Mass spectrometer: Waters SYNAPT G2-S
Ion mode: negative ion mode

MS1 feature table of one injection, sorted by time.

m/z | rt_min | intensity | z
474.222 | 11.04 | 1.4e3 | -
951.540 | 11.04 | 1.3e3 | -
474.191 | 11.04 | 1.2e3 | -
875.504 | 11.04 | 1.1e3 | -
900.514 | 11.04 | 9.1e2 | -
505.275 | 11.04 | 8.6e2 | -
1120.900 | 11.04 | 5.8e2 | -
873.499 | 11.04 | 4.9e2 | -
744.406 | 11.06 | 2.3e3 | -
825.546 | 11.06 | 7.9e2 | -
475.345 | 11.06 | 5.8e2 | -
563.282 | 11.08 | 1.8e3 | -
355.321 | 11.08 | 8.3e2 | -
812.432 | 11.08 | 6.9e2 | -
751.369 | 11.08 | 5.0e2 | -
760.399 | 11.08 | 4.7e2 | -
548.296 | 11.10 | 3.5e3 | 1
578.239 | 11.10 | 2.5e3 | -
1182.872 | 11.10 | 1.9e3 | -
877.514 | 11.10 | 1.0e3 | -
778.507 | 11.10 | 7.2e2 | -
337.311 | 11.11 | 1.6e3 | -
848.533 | 11.11 | 8.9e2 | -
849.547 | 11.11 | 4.7e2 | -
869.462 | 11.13 | 7.2e2 | -
652.378 | 11.13 | 6.7e2 | -
952.543 | 11.13 | 5.6e2 | -
875.485 | 11.15 | 2.5e3 | -
775.594 | 11.15 | 1.9e3 | -
876.466 | 11.15 | 1.3e3 | -
874.502 | 11.15 | 9.9e2 | -
311.295 | 11.16 | 3.4e3 | 1
838.430 | 11.16 | 1.5e3 | -
845.525 | 11.16 | 1.2e3 | -
909.481 | 11.16 | 1.1e3 | -
891.461 | 11.16 | 9.6e2 | -
746.420 | 11.16 | 9.3e2 | -
604.460 | 11.16 | 7.4e2 | -
870.462 | 11.16 | 6.7e2 | -
918.498 | 11.16 | 6.7e2 | -
